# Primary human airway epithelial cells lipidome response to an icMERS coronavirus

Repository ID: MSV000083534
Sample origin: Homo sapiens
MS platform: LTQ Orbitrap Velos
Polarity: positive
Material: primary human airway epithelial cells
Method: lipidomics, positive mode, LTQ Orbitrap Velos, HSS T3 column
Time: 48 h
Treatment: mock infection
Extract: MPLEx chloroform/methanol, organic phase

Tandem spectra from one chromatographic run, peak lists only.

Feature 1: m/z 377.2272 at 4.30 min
-----
- 359.247 | 100
- 317.175 | 34
- 360.199 | 33
- 368.314 | 24
- 342.321 | 24
- 333.353 | 24
- 303.253 | 22
- 341.340 | 18
- 336.077 | 17
- 319.285 | 17
-----

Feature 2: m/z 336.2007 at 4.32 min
-----
- 319.268 | 100
- 318.227 | 91
- 123.122 | 57
- 291.156 | 54
- 301.194 | 48
- 115.051 | 45
- 101.139 | 32
- 173.181 | 18
- 88.071 | 18
- 141.100 | 16
-----

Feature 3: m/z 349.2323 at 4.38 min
-----
- 331.220 | 100
- 233.139 | 21
- 332.241 | 18
- 289.147 | 16
- 247.227 | 14
- 277.201 | 10
- 305.084 | 8
- 349.230 | 8
- 304.253 | 7
- 285.271 | 7
-----

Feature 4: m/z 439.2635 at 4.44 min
-----
- 421.274 | 100
- 379.284 | 27
- 381.238 | 22
- 363.102 | 16
- 365.316 | 13
- 403.231 | 11
- 321.307 | 11
- 211.205 | 9
- 376.230 | 8
- 377.245 | 8
-----

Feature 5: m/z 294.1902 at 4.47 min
-----
- 276.158 | 100
- 140.143 | 79
- 276.195 | 74
- 110.929 | 41
- 199.237 | 40
- 247.276 | 39
- 233.056 | 37
-----

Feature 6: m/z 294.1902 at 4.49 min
-----
- 276.291 | 100
- 236.238 | 57
- 277.236 | 35
- 220.240 | 26
- 141.158 | 19
- 222.143 | 18
- 115.109 | 16
- 170.184 | 15
- 151.821 | 15
- 131.160 | 14
-----

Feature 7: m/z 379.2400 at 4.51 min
-----
- 361.352 | 100
- 362.199 | 66
- 319.206 | 54
- 335.313 | 37
- 343.283 | 24
- 344.379 | 18
- 291.223 | 16
- 321.360 | 16
- 292.281 | 15
- 295.286 | 15
-----

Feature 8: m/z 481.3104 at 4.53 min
-----
- 387.215 | 100
- 369.210 | 89
- 405.317 | 81
- 463.352 | 70
- 157.051 | 41
- 464.457 | 26
- 472.963 | 23
- 423.237 | 22
- 215.057 | 21
- 123.096 | 20
-----

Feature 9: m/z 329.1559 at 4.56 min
-----
- 255.148 | 100
- 197.102 | 32
- 137.078 | 32
- 195.136 | 25
- 183.069 | 22
- 181.095 | 22
- 123.021 | 10
- 269.191 | 8
- 138.137 | 7
- 255.850 | 6
-----

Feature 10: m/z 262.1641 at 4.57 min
-----
- 129.090 | 100
- 244.131 | 92
- 97.064 | 91
- 113.059 | 69
- 244.153 | 68
- 199.098 | 62
- 138.093 | 61
- 204.112 | 59
- 224.946 | 58
- 187.847 | 55
-----

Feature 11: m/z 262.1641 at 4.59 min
-----
- 227.015 | 100
- 245.084 | 85
- 244.053 | 47
- 185.105 | 25
- 217.134 | 15
- 127.110 | 13
- 109.098 | 11
- 97.135 | 11
- 99.111 | 10
- 202.181 | 9
-----

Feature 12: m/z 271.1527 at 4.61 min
-----
- 255.123 | 100
- 213.102 | 45
- 230.128 | 8
-----

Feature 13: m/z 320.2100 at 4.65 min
-----
- 303.228 | 100
- 302.305 | 60
- 285.177 | 58
- 185.206 | 26
- 113.089 | 18
- 278.871 | 18
- 267.238 | 14
- 123.064 | 12
- 139.146 | 12
- 227.165 | 8
-----

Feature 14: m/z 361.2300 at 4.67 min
-----
- 287.095 | 100
- 343.232 | 72
- 255.174 | 57
- 213.126 | 37
- 197.111 | 35
- 229.168 | 30
- 155.034 | 26
- 329.231 | 24
- 269.211 | 23
- 271.200 | 22
-----

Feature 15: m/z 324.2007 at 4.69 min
-----
- 306.170 | 100
- 140.144 | 64
- 153.093 | 29
- 160.158 | 28
- 203.945 | 27
- 248.088 | 26
- 180.068 | 25
-----

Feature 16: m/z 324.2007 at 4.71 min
-----
- 306.203 | 100
- 307.204 | 27
- 264.084 | 17
- 265.048 | 11
- 141.097 | 10
- 266.135 | 10
- 252.188 | 10
- 289.280 | 8
- 305.148 | 8
- 244.183 | 7
-----

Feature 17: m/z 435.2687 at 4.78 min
-----
- 417.212 | 100
- 418.231 | 34
- 323.040 | 23
- 285.202 | 21
- 399.255 | 19
- 360.350 | 19
- 375.286 | 18
- 299.175 | 17
- 261.232 | 16
- 211.098 | 16
-----

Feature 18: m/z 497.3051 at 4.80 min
-----
- 479.179 | 100
- 439.295 | 91
- 421.382 | 90
- 437.194 | 77
- 438.146 | 29
- 480.230 | 28
- 423.300 | 28
- 403.122 | 26
- 295.170 | 25
- 377.322 | 25
-----

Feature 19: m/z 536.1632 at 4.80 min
-----
- 299.061 | 100
- 281.050 | 54
- 149.044 | 48
- 415.035 | 39
- 344.975 | 21
- 167.055 | 16
- 359.028 | 15
- 221.084 | 11
- 223.063 | 9
- 341.016 | 6
-----

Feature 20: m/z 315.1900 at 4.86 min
-----
- 297.161 | 100
- 187.121 | 40
- 241.259 | 40
- 269.202 | 34
- 257.194 | 26
- 183.146 | 25
- 99.081 | 19
- 117.057 | 19
- 298.121 | 19
- 283.276 | 18
-----

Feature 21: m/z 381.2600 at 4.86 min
-----
- 307.150 | 100
- 140.143 | 78
- 209.078 | 67
- 193.082 | 57
- 223.093 | 42
- 115.075 | 39
- 321.166 | 37
- 123.080 | 34
- 293.173 | 33
- 181.084 | 33
-----

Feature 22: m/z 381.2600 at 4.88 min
-----
- 363.243 | 100
- 321.123 | 48
- 323.230 | 31
- 364.236 | 21
- 293.220 | 20
- 233.194 | 16
- 345.389 | 15
- 335.320 | 15
- 209.190 | 14
- 337.269 | 14
-----

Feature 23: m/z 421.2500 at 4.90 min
-----
- 403.374 | 100
- 363.296 | 31
- 361.151 | 24
- 347.219 | 22
- 155.146 | 21
- 404.259 | 21
- 345.243 | 17
- 376.411 | 16
- 336.291 | 10
- 329.313 | 8
-----

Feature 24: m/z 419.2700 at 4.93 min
-----
- 345.252 | 100
- 359.059 | 96
- 401.384 | 94
- 271.217 | 83
- 275.182 | 76
- 287.169 | 71
- 313.251 | 67
- 127.102 | 61
- 255.157 | 61
- 197.219 | 59
-----

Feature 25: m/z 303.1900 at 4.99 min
-----
- 155.068 | 100
- 213.108 | 100
- 139.073 | 67
- 197.078 | 45
- 123.041 | 36
- 153.087 | 32
- 138.128 | 31
- 271.151 | 30
- 95.869 | 27
- 242.046 | 26
-----

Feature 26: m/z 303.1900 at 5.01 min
-----
- 285.297 | 100
- 257.273 | 52
- 286.063 | 50
- 213.217 | 41
- 211.125 | 39
- 201.206 | 29
- 138.965 | 27
- 140.041 | 24
- 197.189 | 19
- 189.226 | 16
-----

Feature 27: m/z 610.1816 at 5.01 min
-----
- 355.069 | 100
- 285.009 | 31
- 221.084 | 25
- 299.061 | 21
- 239.095 | 16
- 149.045 | 16
- 281.050 | 12
- 415.036 | 10
- 400.984 | 9
- 418.994 | 9
-----

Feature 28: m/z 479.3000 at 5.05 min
-----
- 461.353 | 100
- 421.348 | 56
- 419.180 | 55
- 403.421 | 39
- 462.339 | 28
- 470.657 | 27
- 359.254 | 23
- 417.132 | 19
- 460.728 | 17
- 405.451 | 15
-----

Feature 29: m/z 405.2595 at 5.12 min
-----
- 387.185 | 100
- 388.116 | 27
- 285.207 | 21
- 347.213 | 20
- 359.337 | 16
- 345.186 | 15
- 361.319 | 15
- 331.333 | 12
- 329.062 | 11
- 287.227 | 10
-----

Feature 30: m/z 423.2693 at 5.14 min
-----
- 140.143 | 100
- 123.080 | 51
- 363.173 | 36
- 291.165 | 33
- 145.967 | 31
- 150.109 | 28
- 160.959 | 28
- 232.814 | 27
- 156.106 | 27
- 126.996 | 26
-----

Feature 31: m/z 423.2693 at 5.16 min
-----
- 347.202 | 100
- 405.262 | 63
- 365.331 | 53
- 215.205 | 13
- 363.292 | 11
- 329.285 | 10
- 213.185 | 9
- 414.838 | 6
- 364.174 | 6
- 309.118 | 6
-----

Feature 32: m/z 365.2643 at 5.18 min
-----
- 347.217 | 100
- 305.125 | 23
- 307.237 | 15
- 329.257 | 15
- 123.068 | 12
- 348.198 | 10
- 289.261 | 9
- 323.211 | 9
- 249.141 | 8
- 277.290 | 8
-----

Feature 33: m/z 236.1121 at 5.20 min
-----
- 159.054 | 100
- 218.221 | 12
- 219.130 | 12
- 179.176 | 3
- 178.129 | 3
- 114.069 | 3
- 176.205 | 2
- 177.117 | 2
-----

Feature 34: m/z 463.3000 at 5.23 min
-----
- 446.298 | 100
- 445.285 | 52
- 405.354 | 30
- 369.336 | 20
- 403.234 | 20
- 305.111 | 17
- 387.263 | 16
- 428.468 | 14
- 211.105 | 11
- 389.250 | 11
-----

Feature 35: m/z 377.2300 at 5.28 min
-----
- 331.273 | 100
- 117.110 | 99
- 314.078 | 99
- 252.194 | 99
- 315.183 | 98
- 271.088 | 98
- 346.047 | 94
- 146.968 | 92
- 204.965 | 86
- 109.042 | 86
-----

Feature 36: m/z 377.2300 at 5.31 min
-----
- 359.100 | 100
- 360.166 | 28
- 317.102 | 16
- 341.155 | 16
- 334.893 | 15
- 342.306 | 12
- 211.148 | 11
- 137.141 | 10
- 345.344 | 10
- 320.306 | 9
-----

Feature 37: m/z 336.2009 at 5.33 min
-----
- 318.246 | 100
- 319.323 | 56
- 136.060 | 37
- 301.243 | 33
- 123.130 | 21
- 113.063 | 21
- 242.286 | 19
- 273.102 | 16
- 285.230 | 13
- 276.198 | 10
-----

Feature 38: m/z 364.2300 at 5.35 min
-----
- 346.199 | 100
- 347.125 | 82
- 329.151 | 35
- 248.156 | 32
- 99.131 | 30
- 112.991 | 27
- 123.099 | 21
- 305.124 | 18
- 115.131 | 17
- 111.068 | 15
-----

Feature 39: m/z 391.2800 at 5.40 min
-----
- 148.956 | 100
- 279.119 | 86
- 373.115 | 76
- 113.028 | 42
- 261.090 | 25
- 166.974 | 24
- 359.147 | 23
- 374.126 | 18
- 292.217 | 17
- 71.070 | 15
-----

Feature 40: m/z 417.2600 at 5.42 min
-----
- 399.217 | 100
- 329.166 | 89
- 400.209 | 42
- 357.114 | 32
- 281.190 | 31
- 385.335 | 28
- 269.210 | 26
- 197.148 | 26
- 343.279 | 24
- 265.068 | 23
-----

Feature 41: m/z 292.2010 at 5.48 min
-----
- 274.250 | 100
- 209.245 | 76
- 275.263 | 54
- 232.255 | 11
- 257.309 | 11
- 246.189 | 9
- 131.135 | 9
- 115.153 | 9
- 216.206 | 8
- 97.068 | 7
-----

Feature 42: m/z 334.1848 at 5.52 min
-----
- 317.188 | 100
- 316.193 | 72
- 97.112 | 49
- 101.112 | 40
- 113.098 | 32
- 169.112 | 30
- 109.019 | 22
- 171.145 | 21
- 149.079 | 21
- 299.194 | 20
-----

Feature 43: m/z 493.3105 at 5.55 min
-----
- 475.308 | 100
- 435.341 | 65
- 476.291 | 24
- 381.362 | 23
- 380.389 | 21
- 457.408 | 21
- 443.193 | 20
- 419.329 | 18
- 433.230 | 18
- 405.279 | 18
-----

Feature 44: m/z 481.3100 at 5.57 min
-----
- 405.207 | 100
- 423.286 | 54
- 463.452 | 36
- 421.187 | 25
- 387.315 | 11
- 157.107 | 10
- 215.164 | 9
- 369.221 | 8
- 181.171 | 8
- 405.943 | 6
-----

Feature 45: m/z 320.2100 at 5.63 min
-----
- 303.188 | 100
- 302.238 | 55
- 285.031 | 21
- 99.073 | 19
- 195.221 | 15
- 227.240 | 12
- 237.144 | 11
- 301.278 | 11
- 97.121 | 10
- 278.975 | 10
-----

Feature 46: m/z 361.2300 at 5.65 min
-----
- 343.237 | 100
- 344.239 | 53
- 326.255 | 32
- 301.037 | 26
- 241.209 | 18
- 315.266 | 17
- 199.089 | 13
- 269.252 | 12
- 215.042 | 12
- 287.053 | 11
-----

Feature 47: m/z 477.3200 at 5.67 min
-----
- 459.369 | 100
- 460.332 | 48
- 419.089 | 43
- 401.272 | 39
- 329.241 | 25
- 417.224 | 19
- 383.353 | 18
- 403.242 | 17
- 271.117 | 15
- 367.302 | 15
-----

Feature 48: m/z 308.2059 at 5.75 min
-----
- 290.285 | 100
- 291.211 | 39
- 248.175 | 16
- 273.072 | 12
- 251.286 | 12
- 180.144 | 10
- 249.158 | 10
- 236.166 | 9
- 234.297 | 8
- 262.173 | 8
-----

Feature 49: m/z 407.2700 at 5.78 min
-----
- 389.129 | 100
- 292.175 | 58
- 390.226 | 30
- 320.257 | 29
- 347.141 | 26
- 305.212 | 25
- 116.134 | 22
- 349.131 | 21
- 334.237 | 17
- 372.361 | 13
-----

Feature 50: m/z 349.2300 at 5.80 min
-----
- 331.172 | 100
- 291.222 | 25
- 332.266 | 21
- 303.257 | 16
- 313.147 | 16
- 289.166 | 15
- 292.267 | 12
- 318.328 | 9
- 265.307 | 8
- 247.093 | 8
-----

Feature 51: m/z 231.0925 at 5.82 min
-----
- 203.165 | 100
- 213.131 | 70
- 214.193 | 55
- 157.098 | 41
- 175.157 | 30
- 173.154 | 23
- 189.205 | 23
- 89.119 | 17
- 170.211 | 16
- 185.162 | 15
-----

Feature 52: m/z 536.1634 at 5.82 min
-----
- 299.061 | 100
- 149.044 | 61
- 281.050 | 58
- 344.975 | 35
- 167.055 | 26
- 415.035 | 19
- 359.027 | 14
- 221.084 | 10
- 225.042 | 8
- 223.063 | 8
-----

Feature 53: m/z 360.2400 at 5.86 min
-----
- 342.243 | 100
- 343.208 | 79
- 325.184 | 56
- 225.122 | 21
- 157.081 | 21
- 241.230 | 14
- 207.133 | 11
- 297.188 | 10
- 123.085 | 9
- 113.103 | 8
-----

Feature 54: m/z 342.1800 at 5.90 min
-----
- 325.239 | 100
- 324.203 | 89
- 307.266 | 27
- 306.307 | 20
- 279.120 | 17
- 284.157 | 16
- 225.128 | 14
- 282.159 | 13
- 310.171 | 12
- 267.124 | 11
-----

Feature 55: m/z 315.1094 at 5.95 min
-----
- 255.129 | 100
- 297.262 | 92
- 241.158 | 57
- 195.145 | 48
- 298.288 | 35
- 137.109 | 28
- 183.217 | 25
- 223.187 | 24
- 123.122 | 24
- 167.091 | 20
-----

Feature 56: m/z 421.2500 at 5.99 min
-----
- 334.254 | 100
- 376.318 | 91
- 403.242 | 77
- 102.107 | 36
- 361.241 | 20
- 404.202 | 19
- 363.291 | 16
- 386.294 | 10
- 155.061 | 8
- 402.347 | 8
-----

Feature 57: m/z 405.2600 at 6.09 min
-----
- 387.249 | 100
- 388.295 | 59
- 331.200 | 28
- 347.258 | 26
- 345.280 | 24
- 346.263 | 18
- 197.162 | 14
- 369.307 | 14
- 99.117 | 12
- 349.275 | 11
-----

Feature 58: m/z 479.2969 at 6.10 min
-----
- 142.122 | 100
- 160.133 | 72
- 128.106 | 25
- 146.117 | 16
- 102.127 | 14
- 392.273 | 5
- 334.211 | 3
- 197.078 | 2
- 170.153 | 2
- 292.202 | 2
-----

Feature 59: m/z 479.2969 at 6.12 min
-----
- 461.342 | 100
- 160.103 | 41
- 392.406 | 26
- 142.093 | 24
- 334.316 | 13
- 391.448 | 12
- 320.334 | 11
- 421.401 | 8
- 403.230 | 7
- 419.266 | 7
-----

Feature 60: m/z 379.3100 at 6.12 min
-----
- 334.211 | 100
- 361.230 | 15
- 140.143 | 5
- 239.197 | 5
- 293.204 | 4
- 292.200 | 2
-----

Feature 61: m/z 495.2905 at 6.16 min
-----
- 477.459 | 100
- 437.405 | 28
- 435.172 | 27
- 160.140 | 22
- 336.265 | 20
- 419.339 | 15
- 142.109 | 15
- 478.333 | 13
- 476.830 | 11
- 365.222 | 9
-----

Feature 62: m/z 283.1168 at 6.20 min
-----
- 265.183 | 100
- 119.083 | 25
- 239.221 | 15
- 147.063 | 8
- 247.181 | 8
- 237.199 | 7
- 111.038 | 7
- 129.006 | 6
- 137.022 | 6
- 181.084 | 4
-----

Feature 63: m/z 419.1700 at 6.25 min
-----
- 100.112 | 100
- 374.242 | 27
- 320.196 | 13
- 140.143 | 4
-----

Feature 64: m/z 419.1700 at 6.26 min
-----
- 374.300 | 100
- 320.260 | 63
- 401.314 | 60
- 402.238 | 23
- 359.242 | 18
- 384.335 | 13
- 317.344 | 9
- 361.260 | 9
- 363.197 | 7
- 383.470 | 6
-----

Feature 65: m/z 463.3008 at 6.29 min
-----
- 305.125 | 100
- 446.230 | 76
- 327.148 | 75
- 445.293 | 74
- 376.289 | 33
- 369.161 | 30
- 405.343 | 27
- 387.309 | 26
- 181.021 | 23
- 403.230 | 18
-----

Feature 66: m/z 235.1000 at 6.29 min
-----
- 119.049 | 100
- 217.085 | 34
- 217.122 | 18
- 149.059 | 8
- 193.020 | 7
- 189.127 | 7
- 217.158 | 6
- 189.090 | 6
- 113.059 | 5
- 216.137 | 5
-----

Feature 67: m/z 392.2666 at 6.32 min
-----
- 292.201 | 100
- 307.212 | 69
- 308.215 | 43
- 392.272 | 37
- 289.202 | 29
- 374.263 | 22
- 373.259 | 21
- 290.205 | 16
-----

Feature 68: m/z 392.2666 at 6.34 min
-----
- 292.201 | 100
- 373.287 | 24
- 374.274 | 18
- 289.222 | 10
- 307.220 | 5
- 290.195 | 4
- 293.014 | 3
- 375.275 | 3
-----

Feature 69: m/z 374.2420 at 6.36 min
-----
- 291.253 | 100
- 357.266 | 76
- 356.161 | 56
- 255.238 | 26
- 339.130 | 17
- 311.323 | 14
- 300.204 | 13
- 207.229 | 9
- 256.217 | 9
- 314.195 | 8
-----

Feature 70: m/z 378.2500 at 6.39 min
-----
- 360.227 | 100
- 292.201 | 44
- 332.233 | 8
- 277.154 | 5
- 286.154 | 2
- 262.118 | 2
-----

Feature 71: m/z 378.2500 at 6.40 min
-----
- 292.216 | 100
- 360.259 | 73
- 361.250 | 7
- 304.321 | 5
- 99.067 | 4
- 293.045 | 4
- 378.253 | 3
- 97.068 | 3
- 111.107 | 3
- 262.225 | 3
-----

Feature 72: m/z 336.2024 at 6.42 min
-----
- 319.249 | 100
- 253.209 | 18
- 320.242 | 17
- 279.115 | 11
- 309.239 | 10
- 301.288 | 9
- 277.254 | 8
- 252.090 | 8
- 263.218 | 5
- 235.292 | 5
-----

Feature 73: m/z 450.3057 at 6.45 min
-----
- 392.375 | 100
- 432.269 | 20
- 391.324 | 19
- 433.254 | 14
- 390.234 | 8
- 292.270 | 7
- 399.152 | 6
- 97.133 | 5
- 438.690 | 5
- 393.163 | 5
-----

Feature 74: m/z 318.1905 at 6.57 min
-----
- 301.134 | 100
- 300.241 | 50
- 113.027 | 43
- 97.134 | 18
- 127.063 | 17
- 111.095 | 17
- 157.130 | 17
- 283.217 | 14
- 123.038 | 13
- 167.131 | 13
-----

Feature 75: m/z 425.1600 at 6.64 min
-----
- 408.313 | 100
- 390.213 | 11
- 407.448 | 10
- 365.158 | 5
- 409.234 | 2
- 351.233 | 2
- 379.444 | 2
-----

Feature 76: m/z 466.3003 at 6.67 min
-----
- 448.308 | 100
- 408.407 | 71
- 419.302 | 61
- 449.339 | 54
- 381.269 | 11
- 431.373 | 11
- 379.293 | 11
- 420.330 | 10
- 430.291 | 9
- 406.253 | 9
-----

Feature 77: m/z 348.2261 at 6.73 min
-----
- 330.210 | 100
- 331.175 | 48
- 264.256 | 27
- 313.165 | 25
- 265.186 | 19
- 292.191 | 15
- 312.332 | 12
- 304.183 | 11
- 274.224 | 11
- 169.150 | 10
-----

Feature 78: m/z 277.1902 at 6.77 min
-----
- 259.097 | 100
- 205.025 | 26
- 231.140 | 20
- 221.093 | 19
- 149.048 | 16
- 219.183 | 13
- 259.894 | 12
- 203.034 | 12
- 217.053 | 12
- 123.109 | 9
-----

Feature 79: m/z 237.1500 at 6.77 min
-----
- 219.138 | 100
- 195.036 | 64
- 149.059 | 42
- 116.968 | 35
- 237.148 | 32
- 115.075 | 11
- 134.978 | 5
- 219.178 | 3
- 163.148 | 3
-----

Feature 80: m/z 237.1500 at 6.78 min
-----
- 219.129 | 100
- 195.010 | 28
- 115.075 | 25
- 219.760 | 7
- 179.148 | 3
- 177.168 | 2
-----

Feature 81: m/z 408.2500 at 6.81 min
-----
- 408.248 | 100
- 361.235 | 61
- 292.201 | 57
- 260.151 | 48
- 332.233 | 18
- 360.227 | 11
- 291.194 | 10
- 372.228 | 4
- 336.190 | 3
- 379.335 | 2
-----

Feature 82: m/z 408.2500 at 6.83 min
-----
- 292.183 | 100
- 332.245 | 26
- 360.248 | 13
- 361.279 | 6
- 391.227 | 5
- 390.321 | 5
- 373.240 | 4
-----

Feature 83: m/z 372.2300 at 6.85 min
-----
- 288.190 | 100
- 354.227 | 65
- 355.249 | 46
- 289.185 | 13
- 327.234 | 11
- 270.232 | 4
- 328.263 | 3
- 312.191 | 3
- 356.171 | 3
- 314.124 | 3
-----

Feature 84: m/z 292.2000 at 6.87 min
-----
- 274.215 | 100
- 209.084 | 44
- 275.074 | 42
- 232.147 | 15
- 123.148 | 14
- 218.120 | 14
- 209.803 | 11
- 264.181 | 10
- 220.197 | 10
- 257.213 | 9
-----

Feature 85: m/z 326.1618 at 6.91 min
-----
- 308.164 | 100
- 243.177 | 46
- 309.225 | 34
- 268.309 | 16
- 219.163 | 13
- 298.299 | 12
- 280.254 | 12
- 294.239 | 12
- 139.128 | 8
- 252.215 | 7
-----

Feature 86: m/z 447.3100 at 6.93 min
-----
- 289.091 | 100
- 389.234 | 93
- 348.292 | 61
- 429.283 | 57
- 431.236 | 53
- 181.002 | 27
- 402.331 | 25
- 171.153 | 22
- 333.207 | 20
- 387.149 | 19
-----

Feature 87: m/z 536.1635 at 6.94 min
-----
- 299.061 | 100
- 281.050 | 57
- 149.044 | 50
- 415.035 | 39
- 344.975 | 24
- 167.055 | 20
- 359.027 | 18
- 223.063 | 10
- 221.084 | 10
- 341.016 | 6
-----

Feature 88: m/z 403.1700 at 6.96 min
-----
- 119.049 | 100
- 120.052 | 49
- 255.119 | 38
- 385.177 | 30
- 278.076 | 29
- 121.064 | 29
- 197.078 | 24
- 329.156 | 22
- 329.113 | 18
- 385.282 | 18
-----

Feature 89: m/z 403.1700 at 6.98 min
-----
- 385.244 | 100
- 267.141 | 22
- 386.277 | 20
- 343.245 | 15
- 329.279 | 12
- 283.197 | 11
- 265.210 | 11
- 367.353 | 9
- 345.374 | 9
- 347.291 | 7
-----

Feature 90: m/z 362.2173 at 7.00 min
-----
- 344.214 | 100
- 345.218 | 74
- 99.080 | 17
- 97.132 | 11
- 169.192 | 11
- 327.246 | 10
- 261.155 | 9
- 157.070 | 8
- 279.050 | 7
- 113.086 | 6
-----

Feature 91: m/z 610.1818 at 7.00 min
-----
- 355.069 | 100
- 285.009 | 32
- 221.084 | 24
- 299.061 | 22
- 239.094 | 16
- 149.044 | 15
- 281.050 | 13
- 400.984 | 9
- 415.035 | 9
- 418.994 | 8
-----

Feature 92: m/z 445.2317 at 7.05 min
-----
- 429.122 | 100
- 427.369 | 43
- 295.226 | 36
- 428.457 | 16
- 387.330 | 10
- 357.311 | 9
- 329.227 | 9
- 385.156 | 9
- 377.272 | 8
- 296.201 | 7
-----

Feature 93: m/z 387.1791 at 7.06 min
-----
- 105.074 | 100
- 281.148 | 47
- 263.122 | 17
- 127.027 | 15
- 265.117 | 11
- 119.054 | 7
- 233.057 | 6
- 369.246 | 5
- 245.146 | 5
- 144.994 | 4
-----

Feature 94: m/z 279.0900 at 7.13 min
-----
- 279.093 | 100
- 261.185 | 1
- 149.059 | 1
- 261.148 | 1
-----

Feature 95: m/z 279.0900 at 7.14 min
-----
- 205.041 | 100
- 261.222 | 89
- 149.014 | 20
- 243.241 | 17
- 221.201 | 16
- 233.227 | 11
- 262.254 | 7
- 223.126 | 7
- 219.141 | 6
- 123.123 | 5
-----

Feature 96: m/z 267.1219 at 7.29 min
-----
- 249.140 | 100
- 121.034 | 62
- 147.039 | 27
- 105.066 | 24
- 119.047 | 14
- 129.022 | 14
- 231.190 | 10
- 137.053 | 9
- 211.098 | 6
- 113.068 | 6
-----

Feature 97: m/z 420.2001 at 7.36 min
-----
- 403.271 | 100
- 402.384 | 35
- 292.304 | 15
- 388.315 | 13
- 389.309 | 12
- 385.258 | 6
- 360.181 | 5
- 362.264 | 5
- 283.240 | 4
- 374.424 | 4
-----

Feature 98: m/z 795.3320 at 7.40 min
-----
- 409.185 | 100
- 735.539 | 66
- 777.392 | 49
- 697.382 | 38
- 591.328 | 36
- 707.453 | 25
- 661.477 | 25
- 551.233 | 23
- 747.171 | 16
- 637.619 | 15
-----

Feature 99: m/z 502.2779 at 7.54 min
-----
- 116.080 | 100
- 401.370 | 37
- 442.127 | 24
- 485.409 | 18
- 484.313 | 17
- 402.397 | 13
- 387.198 | 9
- 443.167 | 8
- 467.307 | 8
- 444.415 | 5
-----

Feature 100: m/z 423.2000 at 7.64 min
-----
- 405.414 | 100
- 277.226 | 70
- 350.381 | 49
- 406.392 | 49
- 284.250 | 22
- 363.311 | 22
- 365.150 | 19
- 321.132 | 16
- 404.357 | 16
- 379.344 | 14
-----

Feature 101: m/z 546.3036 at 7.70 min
-----
- 160.072 | 100
- 528.426 | 86
- 142.140 | 63
- 426.271 | 53
- 529.301 | 49
- 511.327 | 23
- 487.220 | 20
- 486.179 | 14
- 510.168 | 11
- 425.148 | 11
-----

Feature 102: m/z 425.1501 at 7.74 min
-----
- 289.122 | 100
- 407.351 | 72
- 323.212 | 58
- 365.184 | 39
- 408.326 | 29
- 324.163 | 25
- 381.229 | 22
- 380.316 | 21
- 351.269 | 19
- 295.146 | 19
-----

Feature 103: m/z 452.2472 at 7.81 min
-----
- 434.222 | 100
- 435.272 | 85
- 407.307 | 26
- 389.227 | 24
- 388.340 | 18
- 317.280 | 15
- 123.065 | 15
- 378.250 | 13
- 99.074 | 12
- 113.062 | 11
-----

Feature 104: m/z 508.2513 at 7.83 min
-----
- 491.195 | 100
- 122.007 | 64
- 490.364 | 28
- 473.316 | 16
- 448.292 | 14
- 388.043 | 10
- 472.386 | 5
- 450.312 | 5
- 476.303 | 4
- 408.350 | 4
-----

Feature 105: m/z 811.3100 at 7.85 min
-----
- 425.166 | 100
- 409.211 | 45
- 751.410 | 18
- 793.491 | 17
- 775.408 | 10
- 410.123 | 9
- 712.969 | 7
- 541.443 | 7
- 724.694 | 7
- 699.375 | 6
-----

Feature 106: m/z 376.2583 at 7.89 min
-----
- 293.194 | 100
- 358.280 | 73
- 302.219 | 42
- 209.089 | 10
- 292.252 | 9
- 359.125 | 4
- 294.124 | 4
-----

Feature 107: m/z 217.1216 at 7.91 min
-----
- 199.175 | 100
- 175.986 | 59
- 158.010 | 33
- 157.139 | 30
- 173.094 | 22
- 189.125 | 14
- 185.142 | 10
- 159.175 | 10
- 175.141 | 9
- 155.144 | 8
-----

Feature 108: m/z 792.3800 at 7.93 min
-----
- 607.782 | 100
- 774.572 | 83
- 748.500 | 57
- 732.466 | 46
- 757.551 | 45
- 698.227 | 29
- 193.129 | 22
- 529.324 | 21
- 516.254 | 18
- 612.079 | 17
-----

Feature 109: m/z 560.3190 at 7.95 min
-----
- 542.289 | 100
- 543.395 | 96
- 185.151 | 62
- 174.200 | 59
- 376.344 | 47
- 377.368 | 27
- 500.401 | 26
- 425.237 | 20
- 525.411 | 19
- 529.920 | 18
-----

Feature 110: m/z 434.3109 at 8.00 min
-----
- 376.399 | 100
- 389.247 | 27
- 377.419 | 12
- 388.146 | 9
- 417.324 | 7
- 416.279 | 5
- 347.368 | 2
- 390.660 | 2
- 425.936 | 2
-----

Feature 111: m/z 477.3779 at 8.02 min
-----
- 102.099 | 100
- 376.262 | 58
- 377.261 | 28
- 378.268 | 8
-----

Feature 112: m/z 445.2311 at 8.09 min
-----
- 429.127 | 100
- 427.315 | 27
- 371.315 | 21
- 428.323 | 19
- 387.293 | 11
- 385.132 | 10
- 429.850 | 9
- 382.240 | 8
- 254.124 | 8
- 436.949 | 8
-----

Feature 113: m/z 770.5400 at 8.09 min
-----
- 752.548 | 100
- 710.687 | 92
- 735.633 | 48
- 753.544 | 43
- 669.867 | 40
- 739.131 | 36
- 609.079 | 34
- 563.606 | 30
- 411.345 | 30
- 664.604 | 28
-----

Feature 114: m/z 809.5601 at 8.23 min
-----
- 434.328 | 100
- 791.476 | 16
- 765.200 | 7
- 725.069 | 6
- 433.385 | 6
- 553.482 | 5
- 763.380 | 5
- 392.323 | 5
- 787.455 | 5
- 766.298 | 5
-----

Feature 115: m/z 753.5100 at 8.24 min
-----
- 377.262 | 100
- 378.265 | 57
- 376.258 | 57
- 272.987 | 5
- 345.704 | 4
- 395.008 | 4
- 267.213 | 4
- 140.856 | 4
- 352.990 | 4
- 591.589 | 4
-----

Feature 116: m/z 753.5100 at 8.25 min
-----
- 377.305 | 100
- 378.295 | 58
- 376.315 | 58
-----

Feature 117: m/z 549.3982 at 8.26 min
-----
- 156.138 | 100
- 174.149 | 32
- 98.096 | 13
- 376.259 | 8
-----

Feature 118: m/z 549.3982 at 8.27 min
-----
- 531.443 | 100
- 376.258 | 57
- 174.080 | 21
- 156.057 | 12
- 376.886 | 4
-----
